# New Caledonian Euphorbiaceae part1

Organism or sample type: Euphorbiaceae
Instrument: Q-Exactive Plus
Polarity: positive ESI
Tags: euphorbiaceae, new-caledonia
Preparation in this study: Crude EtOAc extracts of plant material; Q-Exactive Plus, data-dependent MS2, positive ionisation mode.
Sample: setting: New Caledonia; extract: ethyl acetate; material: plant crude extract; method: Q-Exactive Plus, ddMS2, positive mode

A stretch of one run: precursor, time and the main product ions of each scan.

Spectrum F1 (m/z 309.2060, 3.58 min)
strong (>30%): 93.0701 95.0858 105.0700 119.0855 123.0804 133.1010 137.0961 161.0959 165.0908 245.1899 263.1998 273.1844 290.2114 291.1919
medium (5-30%): 55.0549 57.0342 67.0548 81.0704 97.1015 107.0854 109.1015 121.1011 131.0856 147.0799 147.1166 163.1119 173.1322 175.1116

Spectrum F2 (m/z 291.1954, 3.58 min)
strong (>30%): 81.0703 93.0702 95.0859 105.0701 107.0858 109.1014 119.0856 121.1013 123.0805 133.1011 137.0960 161.0960 165.0909 245.1897 273.1844
medium (5-30%): 55.0549 67.0548 79.0546 91.0546 121.0648 131.0856 135.0804 145.1011 147.0804 173.1323 175.1115 263.2002 291.1946

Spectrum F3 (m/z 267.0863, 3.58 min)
strong (>30%): 219.0286 237.0390 252.0624 267.0861
medium (5-30%): 188.0465 191.0340 205.0494 206.0574 216.0412 221.0444 223.0600 238.0424 245.0468
weak (<5%): 160.0520 175.0391 208.0715 220.0325 222.0159 224.0632 227.0362 233.0448 234.0522 251.0533 253.0651

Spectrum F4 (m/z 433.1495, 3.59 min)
strong (>30%): 207.0647 209.0806
medium (5-30%): 133.0646 137.0597 147.0437 149.0597 153.0543 161.0594 163.0389 165.0545 166.0620 167.0699 177.0547 178.0621 179.0698 181.0853 191.0701 193.0496 193.0856 194.0571 197.0803 208.0700 210.0862 221.0808 222.0880 237.0760 292.1052
weak (<5%): 151.0758

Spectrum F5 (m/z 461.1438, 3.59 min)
strong (>30%): 135.0439 147.0439 163.0387 195.0651 207.0650
medium (5-30%): 107.0494 151.0751 153.0544 161.0594 164.0422 167.0699 177.0545 178.0621 179.0700 180.0414 183.0651 189.0544 193.0496 203.0697 208.0708 223.0599 231.0641 235.0589 261.0757
weak (<5%): 119.0494 165.0545 191.0698 323.0903

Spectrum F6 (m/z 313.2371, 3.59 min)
strong (>30%): 55.0549 67.0548 69.0704 79.0547 81.0704 83.0859 93.0702 95.0858 97.1015 107.0858 109.1013 119.0857 121.1012 123.0802 125.0961 133.1012 135.1168 277.2158
medium (5-30%): 71.0860 91.0545 97.0649 105.0702 123.1168 137.0956 147.1168 149.1324 151.1114 161.1322

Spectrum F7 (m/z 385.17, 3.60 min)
strong (>30%): 229.0518 245.0469 267.0675 285.0780
medium (5-30%): 72.9377 90.9481 117.0546 181.0496 201.0363 215.0368 225.0208 227.0352 231.0651 237.0571 239.0726 241.0517 243.0307 246.0499 249.0568 255.0683 257.0825 265.0517 268.0691 275.0569 283.0627 349.1458 358.2007 367.1566

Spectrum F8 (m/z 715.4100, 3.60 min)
strong (>30%): 245.0469 267.0674 285.0780 349.1456 367.1565
medium (5-30%): 227.0357 229.0516 246.0493 257.0829 259.0618 266.0577 268.0705 271.0618 273.0414 275.0571 286.0808 350.1492 368.1602
weak (<5%): 241.0511 243.0307 263.0576 274.0491 283.0628 284.0686 331.1357 332.1415 348.1445 385.1681

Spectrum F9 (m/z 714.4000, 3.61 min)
strong (>30%): 245.0468 267.0672 285.0779 349.1453 367.1562
medium (5-30%): 64.0865 227.0360 229.0517 257.0831 259.0633 266.0574 271.0631 273.0409 275.0560 284.0695 332.1418 348.1425 350.1484 385.1641
weak (<5%): 64.0827 90.9480 228.0432 243.0512 262.0495 263.0581 268.0696 331.1343 368.1605

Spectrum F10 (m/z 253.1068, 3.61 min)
strong (>30%): 133.0648 178.0624 193.0859 206.0572 221.0807
medium (5-30%): 105.0701 118.0415 134.0678 137.0596 146.0361 148.0519 160.0519 161.0597 162.0675 163.0388 165.0909 174.0311 176.0466 177.0543 179.0672 189.0545 191.0338 194.0894 207.0646 210.0884 222.0876 223.0600 238.0834

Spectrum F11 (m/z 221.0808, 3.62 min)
strong (>30%): 133.0648 178.0624 193.0859
medium (5-30%): 105.0701 118.0415 134.0679 146.0361 160.0518 161.0597 162.0674 163.0389 174.0310 176.0468 179.0657 189.0544 191.0338 194.0893 206.0573 207.0632 221.0807
weak (<5%): 103.0545 115.0544 135.0440 147.0443 148.0517 165.0910 177.0543 188.0466

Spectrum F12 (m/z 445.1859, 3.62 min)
strong (>30%): 197.0808 235.0964
medium (5-30%): 109.0651 137.0597 151.0752 154.0624 163.0752 169.0859 175.0754 182.0574 191.0703 196.0728 198.0840 201.0909 203.0699 211.0960 221.0807 223.0964 229.0859 246.0879 261.1121 383.1103 385.1656
weak (<5%): 217.0861 220.0731 236.0996 370.1419 415.1396

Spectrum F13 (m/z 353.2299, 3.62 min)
strong (>30%): 353.2295
medium (5-30%): 335.2082
weak (<5%): 169.0883 231.1060 253.1284 271.1391 317.1950 319.6970

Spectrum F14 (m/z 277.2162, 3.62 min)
strong (>30%): 67.0548 79.0548 81.0704 93.0702 95.0859 107.0858 121.1013 135.1168 277.2160
medium (5-30%): 55.0549 69.0704 71.0861 83.0861 91.0545 97.0652 99.0807 105.0702 109.1014 111.0807 119.0856 133.1014 145.1012 147.1168 149.1324 151.1116 161.1325 163.1115 165.1274

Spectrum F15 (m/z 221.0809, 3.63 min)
strong (>30%): 133.0648 178.0624 193.0859
medium (5-30%): 103.0545 105.0702 118.0415 134.0681 146.0363 147.0443 160.0519 161.0597 162.0675 163.0389 174.0312 176.0469 179.0658 189.0546 191.0339 192.0385 194.0893 206.0574 207.0630 221.0807
weak (<5%): 131.0494 135.0441 148.0520 163.0716 177.0544

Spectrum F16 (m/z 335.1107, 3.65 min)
strong (>30%): 133.0649 193.0861 221.0809 222.0845
medium (5-30%): 134.0683 161.0598 162.0674 178.0624 189.0548 194.0895 206.0575 207.0622 229.0474 244.0709
weak (<5%): 105.0703 163.0393 163.0727 165.0913 174.0318 179.0664 191.0340 203.0706 214.0608 223.0612 230.0501 238.0834 245.0746 253.1070

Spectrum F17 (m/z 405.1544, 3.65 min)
strong (>30%): 133.0649 153.0546 165.0912 177.0548 178.0625 183.0653
medium (5-30%): 105.0702 121.0649 146.0364 147.0443 149.0234 149.0598 150.0677 161.0600 163.0389 165.0547 167.0706 168.0779 173.0598 179.0697 191.0705 193.0497 193.0859 195.0656 205.0860 209.0810 221.0806 251.0916

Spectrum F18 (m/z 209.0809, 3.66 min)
strong (>30%): 121.0650 149.0598 167.0703 177.0546 209.0808
medium (5-30%): 79.0548 91.0546 93.0339 93.0703 103.0546 106.0417 117.0337 119.0494 131.0494 134.0363 145.0285 147.0441 148.0521 150.0629 153.0910 163.0754 166.0625 178.0620 181.0859
weak (<5%): 89.0391 118.0419 163.0390 176.0469

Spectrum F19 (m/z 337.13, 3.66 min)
strong (>30%): 177.0548 222.0848 307.0784 337.1271
medium (5-30%): 83.0639 114.0241 123.8307 131.0489 133.0646 134.0684 161.0596 162.0645 193.0868 194.0889 209.8536 223.0872 227.0918 262.8010 318.2432 322.1022

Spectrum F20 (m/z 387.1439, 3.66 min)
strong (>30%): 133.0648 149.0597 161.0596 177.0546 192.0779
medium (5-30%): 103.0547 105.0702 106.0415 107.0496 121.0649 131.0493 137.0597 153.0545 163.0389 165.0547 165.0911 167.0702 178.0622 179.0704 180.0774 183.0653 187.0753 191.0702 193.0496 193.0854 205.0860 207.0652 215.0703

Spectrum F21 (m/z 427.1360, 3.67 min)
strong (>30%): 63.9923 231.0624
medium (5-30%): 63.9961 216.0393 232.0660
weak (<5%): 96.0606 118.9141 412.1150

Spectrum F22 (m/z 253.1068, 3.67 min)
strong (>30%): 133.0649 178.0626 193.0861 206.0575 221.0807
medium (5-30%): 64.9317 105.0703 118.0417 137.0597 146.0362 148.0516 160.0515 161.0596 162.0674 163.0391 165.0914 174.0312 179.0669 189.0549 191.0338 194.0892 207.0650 210.0887 222.0876 223.0598 238.0826
weak (<5%): 175.0758 177.0544

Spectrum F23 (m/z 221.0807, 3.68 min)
strong (>30%): 133.0649 178.0626 193.0860 221.0808
medium (5-30%): 103.0545 105.0702 118.0414 134.0680 146.0362 160.0518 161.0598 162.0676 163.0389 174.0311 176.0471 189.0542 191.0340 194.0893 206.0575 207.0630
weak (<5%): 109.0285 135.0439 147.0437 151.0388 165.0910 177.0543 179.0661 188.0464

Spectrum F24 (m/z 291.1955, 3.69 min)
strong (>30%): 67.0548 79.0547 81.0704 91.0545 93.0702 95.0860 105.0702 107.0858 117.0702 119.0857 121.1013 123.0807 131.0854 133.1012 135.0803 145.1011 147.0804 149.0962 157.1010 161.0960 175.1118 245.1900 273.1845
medium (5-30%): 55.0550 69.0707 147.1169 163.1118 291.1946

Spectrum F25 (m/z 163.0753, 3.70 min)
strong (>30%): 135.0804 163.0752
medium (5-30%): 79.0547 84.9601 103.0545 105.0701 107.0494 113.9638 131.0491 148.0515
weak (<5%): 55.0186 72.9377 91.0546 95.0495 106.0733 107.0859 115.0542 117.0697 119.0495 120.0573 121.0653 131.9741 133.0647 135.0444 136.0836 145.0647 147.0440 151.0753

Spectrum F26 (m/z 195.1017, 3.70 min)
strong (>30%): 135.0804 154.0623
medium (5-30%): 103.0545 105.0701 107.0494 136.0837 139.0388 155.0656 163.0753 164.0811 167.0701 180.0777 195.1015
weak (<5%): 55.0185 79.0547 91.0545 104.0577 106.0735 108.0525 120.0575 121.0657 131.0491 133.0649 137.0599 140.0420 148.0524 168.0735 182.0571

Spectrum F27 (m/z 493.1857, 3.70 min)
strong (>30%): 279.1013 291.1013
medium (5-30%): 170.0572 197.0810 261.0905 280.1048 292.1049 309.1119 383.1264
weak (<5%): 109.0649 137.0596 153.0543 182.0573 185.0803 223.1115 251.1067 262.0940 355.1328 368.1028 382.1180 399.1234 410.1148 411.1227 412.1294 415.1554 419.1831 428.1224 443.1476

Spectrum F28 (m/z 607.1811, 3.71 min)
strong (>30%): 147.0440 178.0624 295.0603 310.0834
medium (5-30%): 146.0361 177.0548 189.0544 235.0751 249.0544 251.0702 261.0770 263.0703 265.0854 279.0646 280.0727 281.0449 281.0804 283.0969 291.0651 293.0810 295.0951 296.0655 308.0677 311.0906 323.0909 351.0858
weak (<5%): 179.0687 294.0876

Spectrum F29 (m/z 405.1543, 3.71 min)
strong (>30%): 149.0597 153.0545 163.0387 165.0545 167.0701 177.0543 178.0623 179.0701 180.0781 183.0650 193.0495 197.0807
medium (5-30%): 121.0649 133.0649 146.0361 147.0438 149.0233 151.0751 165.0907 168.0779 181.0858 182.0573 194.0567 205.0858 207.0655 209.0811 221.0807 225.0757

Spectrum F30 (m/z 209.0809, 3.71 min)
strong (>30%): 121.0649 149.0596 163.0387 167.0700 177.0544 195.0650 209.0806
medium (5-30%): 91.0546 93.0337 93.0703 103.0545 106.0415 107.0495 119.0492 125.0594 134.0360 135.0441 147.0441 148.0518 150.0628 151.0755 153.0906 163.0753 166.0623 178.0619 181.0857 194.0576 203.9379

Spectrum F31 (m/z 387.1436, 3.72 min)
strong (>30%): 133.0649 137.0595 149.0595 161.0593 167.0701 177.0544 192.0781
medium (5-30%): 103.0544 105.0700 106.0414 107.0494 121.0649 131.0490 153.0546 163.0389 163.0748 165.0542 173.0594 178.0618 179.0701 183.0651 191.0699 193.0498 193.0856 205.0859 207.0645 215.0705 221.0806

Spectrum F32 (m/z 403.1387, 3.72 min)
strong (>30%): 153.0544 177.0543 353.1016
medium (5-30%): 57.0341 163.0388 167.0700 169.0497 178.0621 179.0703 183.0652 205.0855 207.0649 251.0908 269.0803 293.0802 297.0759 307.0941 310.0837 311.0890 315.0865 321.0756 325.1069 331.0807 338.0781 346.1047 354.1069 355.0801 370.1034

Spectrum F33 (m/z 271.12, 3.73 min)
strong (>30%): 223.0599 238.0833
medium (5-30%): 95.0858 155.1065 193.0856 221.0807 225.0908 239.0869 253.0851
weak (<5%): 67.0544 69.0705 79.0542 81.0700 93.0702 109.1014 119.0853 137.0958 161.0596 177.0546 178.0617 189.0543 206.0568 222.0858 224.0633 226.0943 227.0552 241.0709 256.0955

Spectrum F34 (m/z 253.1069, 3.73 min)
strong (>30%): 191.0337 191.0702 195.0651 197.0809 206.0573 207.0649 210.0886 221.0807 222.0882
medium (5-30%): 55.0186 75.0447 133.0650 151.0755 154.0619 163.0388 169.0854 177.0540 178.0627 179.0701 182.0572 193.0857 194.0937 211.0919 223.0607 223.0945 225.1120 238.0837 253.1071

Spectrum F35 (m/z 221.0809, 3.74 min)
strong (>30%): 133.0648 191.0338 206.0573 221.0807
medium (5-30%): 160.0518 161.0594 162.0674 163.0387 177.0545 178.0624 188.0467 191.0698 193.0859 207.0646
weak (<5%): 103.0545 105.0703 109.0287 118.0415 134.0685 146.0365 147.0440 174.0311 175.0395 176.0468 179.0671 189.0544 192.0388 205.0495

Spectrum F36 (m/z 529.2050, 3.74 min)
strong (>30%): 167.0702 189.0521 529.2044
medium (5-30%): 163.0756 191.0708 193.0862 195.0629 303.1189 427.1739 469.1834
weak (<5%): 72.9945 94.0466 108.1480 128.8576 161.0601 173.0606 181.0853 187.0751 290.7818 518.0113

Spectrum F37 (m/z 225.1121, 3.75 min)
strong (>30%): 57.0341 184.0728 195.0650 210.0884
medium (5-30%): 133.0646 137.0596 149.0596 154.0623 163.0387 165.0908 169.0493 177.0545 193.0858 197.0806 211.0917 225.1113
weak (<5%): 105.0700 109.0650 150.0678 151.0754 161.0593 162.0672 169.0858 179.1066 182.0573 185.0761 196.0685 209.0809

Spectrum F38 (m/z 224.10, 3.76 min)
strong (>30%): 169.0493 184.0728 210.0883
medium (5-30%): 105.0701 133.0647 137.0596 149.0596 150.0675 161.0596 162.0673 163.0388 165.0909 177.0544 193.0857 195.0650 197.0806 209.0807
weak (<5%): 57.0342 109.0650 121.0649 135.0803 163.0750 167.0701 178.0613 179.1064 181.0856 182.0574 224.1039

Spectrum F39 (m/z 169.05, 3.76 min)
strong (>30%): 95.0494 123.0440 126.0310 141.0543 154.0257 169.0492
medium (5-30%): 63.8940 65.0391 81.0338 93.0337 109.0286 113.9636 121.0284 151.0386 154.0620
weak (<5%): 53.0391 67.0548 80.0260 97.0289 108.0207 109.0649 113.0596 117.9595 124.0476 127.0387 139.0390 142.0577 153.0184

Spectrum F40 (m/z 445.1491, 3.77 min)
strong (>30%): 133.0283 161.0594 165.0543 192.0777
medium (5-30%): 105.0700 131.0490 132.0569 133.0648 137.0595 147.0438 149.0595 160.0516 161.0231 162.0634 163.0748 167.0701 177.0543 181.0850 191.0699 193.0493 193.0825 209.0806 231.0647 252.0982 353.1013
weak (<5%): 91.0545 163.0386 325.1063

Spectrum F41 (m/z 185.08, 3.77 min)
strong (>30%): 169.0495
medium (5-30%): 123.0442 141.0546 151.0390 170.0528
weak (<5%): 81.0340 95.0496 109.0287 121.0286 124.0475 126.0312 154.0260 171.0541 185.0764

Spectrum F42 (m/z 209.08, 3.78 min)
strong (>30%): 57.0342 149.0596 163.0387 177.0544 195.0650
medium (5-30%): 106.0415 121.0648 135.0439 167.0701 178.0621 181.0493 181.0853 209.0806
weak (<5%): 55.0185 58.0375 91.0545 93.0338 93.0702 103.0545 107.0496 119.0492 131.0492 134.0360 147.0442 150.0630 163.0750 166.0622 179.0695

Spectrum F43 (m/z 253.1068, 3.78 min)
strong (>30%): 133.0647 178.0623 191.0338 191.0698 193.0857 195.0651 197.0807 206.0573 207.0647 210.0885 221.0806 222.0881
medium (5-30%): 55.0185 63.8866 151.0749 161.0592 162.0675 163.0384 169.0855 177.0546 179.0699 182.0573 194.0931 220.0732 223.0610 225.1111 238.0834 253.1065

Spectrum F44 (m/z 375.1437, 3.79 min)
strong (>30%): 103.0545 107.0494 119.0493 135.0804 147.0440 151.0752 153.0545 165.0545 177.0546 178.0623 179.0700 193.0495
medium (5-30%): 91.0546 105.0702 109.0651 121.0653 123.0806 131.0495 137.0600 146.0360 149.0235 149.0596 163.0388 163.0753 166.0622 191.0702 217.0852 316.0927

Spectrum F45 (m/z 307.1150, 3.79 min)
strong (>30%): 210.0886 225.1120 270.0677
medium (5-30%): 64.0466 137.0596 165.0906 179.1068 193.0863 193.1227 197.0808 211.0926 226.1161 232.0712 255.0445
weak (<5%): 64.0502 67.0546 81.0703 95.0496 95.0861 105.0706 109.0644 133.0650 149.0964 163.0747 177.0547 210.0685 239.0492 289.1797

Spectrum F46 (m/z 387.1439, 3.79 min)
strong (>30%): 133.0648 149.0596 177.0545
medium (5-30%): 103.0545 105.0701 106.0416 121.0649 131.0491 161.0595 163.0388 167.0702 178.0582 179.0700 191.0703 192.0779 207.0651 215.0703
weak (<5%): 63.9652 109.0650 135.0442 137.0595 162.0660 163.0753 165.0548 180.0776 187.0747 193.0498 195.0649

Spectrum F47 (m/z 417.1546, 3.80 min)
strong (>30%): 151.0751 163.0388 163.0752 179.0701 191.0702 207.0651
medium (5-30%): 91.0546 103.0544 107.0494 131.0492 133.0648 135.0440 136.0520 137.0595 147.0438 148.0517 149.0597 161.0598 165.0544 167.0702 176.0472 177.0544 180.0761 192.0780 193.0492 197.0812 208.0690 417.1553

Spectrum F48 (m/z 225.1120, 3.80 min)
strong (>30%): 184.0728 210.0885
medium (5-30%): 105.0702 133.0648 137.0596 162.0672 163.0387 165.0908 169.0493 177.0548 193.0854 195.0651 197.0807 211.0919 225.1117
weak (<5%): 57.0340 109.0648 140.0467 149.0597 150.0672 161.0598 178.0604 179.1064 181.0496 182.0573 185.0765 196.0685 209.0803

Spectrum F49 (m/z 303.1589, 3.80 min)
strong (>30%): 147.0804 171.0803 201.1272
medium (5-30%): 79.0217 159.0799 161.0954 172.0835 173.0960 175.1116 185.0960 199.1117 215.0703 229.1584 239.1428 241.1587 257.1534
weak (<5%): 69.0705 83.0496 83.0862 111.0810 121.0651 197.0961 203.1063 211.1114 215.1430 240.1461 258.1567 284.0571

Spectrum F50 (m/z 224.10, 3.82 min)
strong (>30%): 210.0883
medium (5-30%): 121.0648 133.0647 137.0595 149.0596 150.0675 162.0673 163.0387 165.0908 169.0493 177.0544 184.0728 193.0857 195.0650 197.0806 209.0806
weak (<5%): 57.0342 105.0701 109.0650 135.0804 161.0596 163.0750 178.0615 179.1064 181.0857 182.0570 194.0938 224.1039

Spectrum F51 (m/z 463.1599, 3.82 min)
strong (>30%): 147.0439 177.0544 178.0622 179.0701 193.0494 197.0806 225.0753
medium (5-30%): 57.0341 103.0544 131.0487 146.0358 149.0597 161.0593 163.0386 165.0546 167.0706 178.0263 182.0570 183.0650 194.0565 197.0448 198.0836 207.0647 226.0816 227.0909 325.1076 371.1129 385.1287
